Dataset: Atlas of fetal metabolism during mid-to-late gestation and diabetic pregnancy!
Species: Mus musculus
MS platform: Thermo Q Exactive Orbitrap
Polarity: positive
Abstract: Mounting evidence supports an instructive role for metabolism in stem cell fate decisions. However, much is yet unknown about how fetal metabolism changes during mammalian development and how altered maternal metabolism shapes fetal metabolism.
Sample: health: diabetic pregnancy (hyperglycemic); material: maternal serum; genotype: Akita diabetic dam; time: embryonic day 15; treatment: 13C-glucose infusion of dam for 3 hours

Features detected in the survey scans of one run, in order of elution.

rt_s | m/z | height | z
1574 | 160.0599 | 3.9e3 | -
1578 | 214.2158 | 5.2e3 | -
1578 | 170.1538 | 4.5e3 | -
1578 | 143.0698 | 4.2e3 | -
1578 | 343.2041 | 4.0e3 | -
1578 | 280.1531 | 3.9e3 | -
1581 | 212.1264 | 2.9e4 | -
1581 | 212.0524 | 9.2e3 | -
1585 | 213.1949 | 7.0e3 | -
1585 | 175.1184 | 4.3e3 | -
1585 | 161.1166 | 3.8e3 | -
1588 | 158.1898 | 2.8e4 | -
1588 | 138.0545 | 4.6e3 | -
1588 | 122.0963 | 3.8e3 | -
1592 | 212.0617 | 3.2e4 | -
1592 | 399.2109 | 4.5e3 | -
1592 | 371.3138 | 4.5e3 | -
1592 | 139.0861 | 4.2e3 | -
1592 | 152.0700 | 3.7e3 | -
1592 | 174.0755 | 3.6e3 | -
1595 | 212.0105 | 2.6e4 | -
1595 | 194.1537 | 4.4e3 | -
1599 | 212.1742 | 3.1e4 | -
1599 | 171.1198 | 6.7e3 | -
1599 | 239.2352 | 4.1e3 | -
1602 | 195.1372 | 3.8e3 | -
1602 | 241.1436 | 3.8e3 | -
1602 | 331.1846 | 3.3e3 | -
1606 | 226.1587 | 5.0e3 | -
1612 | 388.3402 | 3.9e3 | -
1619 | 212.0123 | 3.7e4 | -
1619 | 468.3870 | 4.7e3 | -
1619 | 113.0597 | 4.3e3 | -
1619 | 288.1944 | 4.0e3 | -
1626 | 219.1946 | 4.3e3 | -
1630 | 212.0539 | 1.1e4 | -
1630 | 212.0704 | 6.8e3 | -
1630 | 341.2165 | 5.1e3 | -
1630 | 175.1184 | 4.4e3 | -
1630 | 188.0264 | 3.9e3 | -
